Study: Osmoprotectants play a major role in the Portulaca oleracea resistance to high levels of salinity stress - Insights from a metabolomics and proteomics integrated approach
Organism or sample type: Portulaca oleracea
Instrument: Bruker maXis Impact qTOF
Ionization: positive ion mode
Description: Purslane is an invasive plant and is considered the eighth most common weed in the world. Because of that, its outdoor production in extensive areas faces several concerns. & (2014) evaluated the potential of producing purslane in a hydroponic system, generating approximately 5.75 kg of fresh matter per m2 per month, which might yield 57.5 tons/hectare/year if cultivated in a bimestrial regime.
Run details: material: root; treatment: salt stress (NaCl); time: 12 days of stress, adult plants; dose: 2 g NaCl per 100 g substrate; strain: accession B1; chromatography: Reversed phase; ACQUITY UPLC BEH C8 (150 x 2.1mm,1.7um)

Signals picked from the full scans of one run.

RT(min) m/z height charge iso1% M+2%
17.15 206.9 3.3e3 - - -
17.16 122.9 1.6e4 - - -
17.16 194.1 6.8e3 - - -
17.16 276.9 3.6e3 - - -
17.16 290.8 3.5e3 - - -
17.16 368.4 3.2e3 - - -
17.16 494.8 2.9e3 - - -
17.16 522.6 3.7e3 1 44 -
17.16 342.9 3.2e3 - - -
17.17 264.8 3.4e3 - - -
17.17 338.3 3.3e3 - - -
17.17 178.1 1.7e4 1 15 -
17.17 112.9 3.1e3 - - -
17.20 262.0 5.1e3 - - -
17.20 139.9 3.4e3 - - -
17.20 246.1 3.2e3 - - -
17.20 664.5 3.1e3 1 50 -
17.20 403.1 5.1e3 - - -
17.20 387.1 4.9e3 - - -
17.21 118.0 2.1e4 - - -
17.21 156.0 1.7e4 - - -
17.21 247.2 1.2e4 1 17 -
17.21 284.3 1.0e4 1 19 -
17.21 132.0 9.2e3 - - -
17.21 467.8 5.2e3 1 30 -
17.21 465.2 4.6e3 - - -
17.21 124.1 4.3e3 - - -
17.21 485.8 3.1e3 - - -
17.22 97.0 1.2e5 - - -
17.22 118.1 6.8e4 1 12 -
17.22 180.0 9.8e3 - - -
17.22 320.9 8.8e3 1 22 -
17.22 471.8 7.2e3 - - -
17.22 143.0 5.9e3 - - -
17.22 302.9 5.5e3 1 25 -
17.22 453.8 5.1e3 - - -
17.22 128.0 4.8e3 - - -
17.22 133.0 4.5e3 - - -
17.22 513.8 3.6e3 - - -
17.22 489.8 3.3e3 - - -
17.22 279.9 3.2e3 - - -
17.22 99.5 2.2e5 - - -
17.22 144.0 1.2e5 - - -
17.22 162.0 6.2e4 - - -
17.22 185.0 5.1e4 - - -
17.22 146.0 3.9e4 - - -
17.22 224.1 3.6e4 1 13 -
17.22 164.0 2.3e4 - - -
17.22 187.0 2.0e4 1 14 18
17.22 141.0 1.2e4 - - -
17.22 140.0 1.0e4 - - -
17.22 115.0 9.7e3 - - -
17.22 291.9 9.0e3 1 19 -
17.22 293.9 7.8e3 1 28 -
17.22 311.9 6.5e3 - - -
17.22 148.0 6.1e3 - - -
17.22 250.9 5.9e3 - - -
17.22 94.0 4.6e3 - - -
17.22 268.9 4.3e3 - - -
17.22 270.9 4.0e3 - - -
17.22 252.9 3.7e3 - - -
17.22 334.9 3.6e3 - - -
17.22 205.0 3.5e3 - - -
17.22 322.9 3.4e3 - - -
17.22 202.0 3.2e3 - - -
17.22 182.0 3.1e3 - - -
17.23 111.0 5.3e4 - - -
17.23 117.0 2.2e4 - - -
17.23 90.0 1.4e4 - - -
17.23 99.0 1.1e4 - - -
17.23 109.0 9.4e3 - - -
17.23 309.9 9.1e3 1 21 -
17.23 89.5 8.5e3 - - -
17.23 97.5 7.9e3 - - -
17.23 110.0 5.6e3 - - -
17.23 171.0 5.4e3 - - -
17.23 332.9 3.8e3 - - -
17.23 151.0 3.8e3 - - -
17.23 117.5 3.7e3 - - -
17.23 172.0 3.4e3 - - -
17.23 99.5 2.9e5 - - -
17.23 88.0 2.6e5 - - -
17.23 97.0 2.2e5 - - -
17.23 108.5 1.2e5 - - -
17.23 100.5 1.1e5 1 12 4
17.23 89.0 9.2e4 - - -
17.23 98.0 7.5e4 1 4 22
17.23 109.5 4.7e4 1 14 12
17.23 79.0 4.6e4 - - -
17.23 116.0 4.1e4 1 13 -
17.23 106.0 2.6e4 - - -
17.23 90.5 2.4e4 - - -
17.23 80.0 2.2e4 - - -
17.23 139.0 2.1e4 - - -
17.23 112.0 1.9e4 1 16 -
17.23 134.0 1.7e4 - - -
17.23 118.0 1.6e4 - - -
17.23 115.0 1.4e4 - - -
17.23 88.5 1.2e4 - - -
17.23 93.0 1.2e4 - - -
17.23 84.0 1.1e4 - - -
17.23 141.0 1.1e4 - - -
17.23 107.0 1.0e4 - - -
17.23 96.5 1.0e4 - - -
17.23 91.5 9.6e3 - - -
17.23 127.0 8.6e3 - - -
17.23 149.0 7.6e3 - - -
17.23 125.0 7.3e3 - - -
17.23 136.0 7.3e3 - - -
17.23 143.0 7.1e3 - - -
17.23 120.0 5.8e3 - - -
17.23 85.0 5.3e3 - - -
17.23 85.0 4.2e3 - - -
17.23 106.5 4.1e3 - - -
17.23 81.0 3.8e3 - - -
17.23 85.0 3.7e3 - - -
17.23 126.0 3.3e3 - - -
17.23 112.5 3.3e3 - - -
17.23 161.0 3.1e3 - - -
17.23 76.0 3.0e3 - - -
17.24 86.5 1.3e4 - - -
17.24 201.0 1.0e4 - - -
17.24 87.5 1.0e4 - - -
17.24 96.0 7.2e3 - - -
17.24 95.0 4.6e3 - - -
17.24 78.5 3.7e3 - - -
17.24 108.0 3.6e3 - - -
17.24 77.5 3.4e3 - - -
17.25 105.0 7.8e3 - - -
17.25 91.0 4.1e3 - - -
17.25 145.0 3.7e3 - - -
17.25 173.0 5.6e3 - - -
17.26 155.0 1.1e4 - - -
17.26 183.0 1.1e4 - - -
17.26 126.0 3.9e3 - - -
17.26 141.0 1.3e4 - - -
17.26 202.0 3.4e3 - - -
17.26 218.0 3.1e3 - - -
17.27 154.0 4.3e3 - - -
17.29 87.5 9.3e3 - - -
17.30 98.5 5.3e4 - - -
17.31 78.0 2.5e4 - - -
17.31 105.0 3.2e3 - - -
17.32 114.0 2.4e4 - - -
17.32 219.0 3.3e3 - - -
17.32 160.0 2.4e4 - - -
17.32 305.9 4.5e3 - - -
17.32 131.0 4.0e3 - - -
17.32 96.5 3.8e3 - - -
17.33 96.0 5.4e4 - - -
17.33 142.0 4.5e4 - - -
17.33 86.0 8.9e3 - - -
17.33 220.0 4.9e3 - - -
17.33 132.0 1.4e4 - - -
17.33 159.0 1.2e4 - - -
17.33 183.0 5.5e3 - - -
17.33 276.9 3.3e3 - - -
17.34 83.0 5.0e3 - - -
17.34 107.5 3.8e3 - - -
17.35 95.5 6.5e3 - - -
17.36 87.0 1.6e5 - - -
17.36 159.0 1.2e4 - - -
17.36 220.0 5.4e3 - - -
17.36 295.9 3.0e3 - - -
17.37 107.0 8.0e3 - - -
17.37 264.9 4.8e3 - - -
17.37 219.0 4.7e3 - - -
17.37 246.9 3.7e3 - - -
17.37 177.0 8.4e3 - - -
17.37 287.9 4.3e3 - - -
17.38 172.0 3.4e3 - - -
17.38 90.9 4.4e3 - - -
17.38 276.9 3.2e3 - - -
17.38 338.0 3.2e3 - - -
17.39 132.0 1.3e4 - - -
17.39 204.0 3.7e3 - - -
17.40 129.0 4.6e3 - - -
17.40 172.0 3.1e3 - - -
17.41 218.0 1.3e4 - - -
17.41 107.0 9.4e3 - - -
17.42 131.9 1.2e4 - - -
17.42 133.9 5.8e3 - - -
17.42 173.0 5.4e3 - - -
17.42 190.0 3.0e3 - - -
17.43 149.9 6.2e3 - - -
17.45 172.0 4.1e3 - - -
17.45 219.0 4.6e3 - - -
17.46 146.0 3.9e3 - - -
17.46 204.0 3.4e3 - - -
17.47 218.0 1.3e4 - - -
17.48 205.0 6.0e3 - - -
17.49 241.9 4.3e3 - - -
17.49 259.9 4.3e3 1 26 -
17.50 201.0 9.3e3 - - -
17.51 178.0 3.9e3 - - -
17.51 172.0 3.3e3 - - -
17.52 203.0 1.6e4 - - -
17.52 236.0 7.6e3 - - -
17.53 177.0 8.0e3 - - -
17.53 218.0 1.2e4 - - -
